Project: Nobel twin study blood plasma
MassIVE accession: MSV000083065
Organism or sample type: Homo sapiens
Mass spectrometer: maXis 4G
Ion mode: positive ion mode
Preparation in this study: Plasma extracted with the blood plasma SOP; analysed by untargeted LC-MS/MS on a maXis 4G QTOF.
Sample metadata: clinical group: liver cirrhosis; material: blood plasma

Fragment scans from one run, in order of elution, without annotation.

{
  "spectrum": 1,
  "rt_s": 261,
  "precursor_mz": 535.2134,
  "ms2": {"359.1875": 10000,"535.2188": 3350,"148.0028": 3110,"341.1750": 2966,"159.8027": 2917,"443.1382": 2917,"164.9231": 2678,"492.1032": 2440,"461.1740": 2393,"445.1525": 2249}
}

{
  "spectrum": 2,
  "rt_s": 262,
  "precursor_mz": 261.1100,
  "ms2": {"261.1089": 10000,"247.1234": 1677,"216.0006": 1510,"138.0545": 1276,"171.1197": 1276,"149.0111": 1174,"137.0057": 1141,"161.1067": 1141,"234.0741": 1040,"158.9581": 906}
}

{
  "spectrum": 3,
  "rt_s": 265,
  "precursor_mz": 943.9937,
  "ms2": {"943.9930": 10000,"536.1945": 1235,"233.1692": 1138,"145.1022": 1114,"810.8110": 1041,"368.7146": 944,"87.0436": 920,"490.1878": 920,"482.1586": 896,"860.2260": 896}
}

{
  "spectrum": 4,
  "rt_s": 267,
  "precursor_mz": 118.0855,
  "ms2": {"118.0862": 10000,"112.9765": 572}
}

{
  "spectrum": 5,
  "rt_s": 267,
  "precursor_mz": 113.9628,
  "ms2": {"113.9642": 10000,"97.0671": 2168,"106.9676": 1504,"100.9380": 1460}
}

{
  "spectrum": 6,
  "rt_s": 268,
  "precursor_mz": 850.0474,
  "ms2": {"808.0026": 10000,"808.9928": 2089,"850.0483": 1915,"641.1553": 1035,"839.8035": 920,"379.9648": 900,"692.9899": 881,"720.8195": 862,"230.9235": 786,"490.2169": 766}
}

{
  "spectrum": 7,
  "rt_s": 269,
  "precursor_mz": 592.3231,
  "ms2": {"184.0719": 10000,"592.3264": 5400,"589.3011": 5356,"464.2114": 2957,"590.3106": 2791,"347.1941": 2292,"466.2323": 2188,"465.2202": 2112,"104.1056": 2067,"333.1850": 1659}
}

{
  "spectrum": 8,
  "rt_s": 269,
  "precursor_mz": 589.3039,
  "ms2": {"589.3004": 10000,"184.0734": 8452,"464.2219": 5625,"104.1059": 4485,"465.2239": 3206,"346.1964": 2988,"348.2026": 2473,"333.1880": 2228,"334.1931": 2039,"105.1102": 1631}
}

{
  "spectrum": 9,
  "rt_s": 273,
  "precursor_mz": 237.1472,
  "ms2": {"237.1471": 10000,"206.0782": 2349,"174.9855": 1309,"207.1104": 1309,"139.9621": 1208,"93.0703": 1174,"209.1569": 1174,"138.0893": 1107,"83.0468": 1006,"221.1090": 772}
}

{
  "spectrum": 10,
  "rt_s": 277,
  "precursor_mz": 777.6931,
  "ms2": {"731.6851": 10000,"777.7002": 6699,"323.9630": 4058,"350.9718": 3210,"604.7870": 2913,"169.0649": 1827,"224.0679": 1827,"322.9561": 1813,"732.6901": 1813,"259.9535": 1486}
}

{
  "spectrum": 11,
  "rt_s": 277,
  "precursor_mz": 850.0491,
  "ms2": {"807.9983": 10000,"850.0484": 3721,"808.9970": 2844,"132.9924": 1611,"523.9506": 1208,"317.9101": 1138,"390.2241": 1138,"228.1022": 1042,"551.2805": 1019,"614.3292": 1019}
}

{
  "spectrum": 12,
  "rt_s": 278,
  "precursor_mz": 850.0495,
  "ms2": {"808.0029": 10000,"808.9936": 2264,"317.9348": 2043,"172.2042": 1604,"313.2021": 1604,"844.8151": 1572,"803.7974": 1541,"348.9817": 1478,"449.9562": 1478,"718.0140": 1383}
}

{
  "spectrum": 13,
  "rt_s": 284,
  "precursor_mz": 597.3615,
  "ms2": {"184.0725": 10000,"504.2617": 7412,"104.1079": 3833,"582.3160": 3110,"564.3154": 2966,"505.2669": 1935,"367.3086": 1103,"510.2775": 1085,"424.2498": 1067,"565.3096": 1013}
}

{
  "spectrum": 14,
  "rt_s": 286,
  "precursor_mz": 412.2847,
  "ms2": {"412.2873": 10000,"227.1421": 2053,"143.0860": 2036,"318.2114": 1589,"159.1134": 1250,"241.1552": 1107,"280.0751": 1107,"228.1402": 1089,"337.2520": 982,"249.1646": 928}
}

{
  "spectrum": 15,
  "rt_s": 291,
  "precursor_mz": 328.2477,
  "ms2": {"328.2508": 10000,"179.1426": 3264,"231.1417": 1736,"187.1132": 1653,"184.1196": 1611,"167.0092": 1405,"153.0501": 1322,"173.0439": 1322,"205.0426": 1322,"244.0885": 1240}
}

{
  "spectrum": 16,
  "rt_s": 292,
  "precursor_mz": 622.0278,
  "ms2": {"622.0272": 10000,"432.3078": 1036,"540.0099": 738,"267.9390": 638,"475.9949": 577,"393.9721": 544,"414.3099": 535,"184.0723": 492,"212.9138": 464,"210.9212": 431}
}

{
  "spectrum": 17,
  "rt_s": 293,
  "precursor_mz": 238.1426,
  "ms2": {"178.1221": 10000,"180.1236": 1254,"101.0608": 653,"136.1130": 636,"177.0831": 636,"232.8726": 567,"123.0808": 550,"219.1487": 516,"162.0883": 481,"134.9391": 447}
}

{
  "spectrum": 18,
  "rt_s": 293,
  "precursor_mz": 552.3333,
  "ms2": {"184.0722": 10000,"552.3414": 5747,"534.3045": 2445,"526.9957": 2053,"115.9642": 1882,"453.2465": 1247,"488.5819": 1174,"472.4998": 1125,"398.2793": 1052,"343.2341": 1027}
}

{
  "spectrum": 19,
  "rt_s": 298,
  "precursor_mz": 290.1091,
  "ms2": {"233.0011": 10000,"98.9745": 9844,"281.1087": 9219,"165.0905": 8672,"115.0389": 7656,"152.9824": 7578,"209.0011": 7500,"211.1005": 7188,"190.9883": 6641,"177.0869": 6172}
}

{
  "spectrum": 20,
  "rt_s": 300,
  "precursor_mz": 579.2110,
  "ms2": {"403.1777": 10000,"385.1688": 5869,"579.2127": 5259,"421.1942": 2421,"404.1878": 2173,"184.0704": 2129,"422.1893": 1993,"558.3174": 1881,"221.0847": 1272,"576.3285": 1239}
}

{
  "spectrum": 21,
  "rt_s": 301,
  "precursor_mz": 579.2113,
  "ms2": {"403.1782": 10000,"385.1671": 4207,"421.1878": 3850,"184.0723": 3386,"579.2159": 2996,"404.1813": 2231,"104.1076": 1820,"328.0982": 988,"301.0770": 888,"422.1886": 766}
}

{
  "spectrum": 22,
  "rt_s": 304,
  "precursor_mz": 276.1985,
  "ms2": {"259.1718": 10000,"181.1598": 2568,"121.0998": 1984,"95.0843": 1503,"276.1978": 1169,"260.1755": 1148,"199.1729": 1044,"83.0844": 981,"181.1394": 981,"97.9886": 939}
}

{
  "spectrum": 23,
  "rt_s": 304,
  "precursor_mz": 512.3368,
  "ms2": {"184.0742": 10000,"512.3362": 2585,"416.2797": 1693,"492.3195": 1167,"179.1081": 1099,"190.1559": 1075,"128.9907": 961,"104.1059": 916,"185.0578": 892,"220.9348": 892}
}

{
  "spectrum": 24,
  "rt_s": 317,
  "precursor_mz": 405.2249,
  "ms2": {"405.2260": 10000,"212.2579": 1558,"135.0446": 1448,"403.2212": 1311,"311.1857": 1257,"339.2249": 1202,"131.0867": 1175,"364.0366": 1175,"93.0513": 1038,"152.0791": 1038}
}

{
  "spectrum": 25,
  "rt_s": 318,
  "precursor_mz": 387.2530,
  "ms2": {"387.2551": 10000,"211.1478": 1843,"245.1512": 1843,"351.2241": 1798,"333.2188": 1461,"369.2296": 1438,"246.1525": 1393,"206.1377": 1371,"141.0678": 1101,"163.1168": 1101}
}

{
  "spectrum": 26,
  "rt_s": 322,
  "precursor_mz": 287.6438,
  "ms2": {"240.0975": 10000,"104.1083": 6172,"184.0760": 5737,"86.0953": 4871,"113.0246": 4521,"197.0117": 4521,"159.0483": 3999,"243.2076": 3652,"273.0029": 3479,"130.0869": 3391}
}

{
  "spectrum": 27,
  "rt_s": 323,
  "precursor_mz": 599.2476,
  "ms2": {"599.2435": 10000,"581.2369": 2891,"509.1939": 2200,"284.1141": 1866,"299.1356": 1560,"297.1186": 1534,"269.1277": 1509,"314.1253": 1509,"197.0985": 1483,"315.1292": 1458}
}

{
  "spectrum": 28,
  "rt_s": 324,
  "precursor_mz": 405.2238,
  "ms2": {"405.2238": 10000,"165.1068": 968,"281.9090": 898,"349.1590": 784,"403.0728": 784,"266.1470": 760,"209.0757": 737,"247.1501": 737,"347.0146": 737,"269.2021": 714}
}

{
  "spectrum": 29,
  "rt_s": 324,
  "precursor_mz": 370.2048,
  "ms2": {"370.2055": 10000,"124.0873": 3044,"93.0675": 2106,"198.8436": 2030,"203.1144": 1918,"243.0824": 1804,"257.0889": 1804,"321.1989": 1804,"116.0760": 1542,"86.0060": 1504}
}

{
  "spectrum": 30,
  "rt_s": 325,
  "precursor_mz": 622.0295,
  "ms2": {"622.0311": 10000,"477.9892": 1198,"331.9571": 846,"227.9244": 735,"540.0117": 507,"309.9518": 451,"393.9697": 445,"119.0835": 402,"241.9486": 402,"413.9662": 346}
}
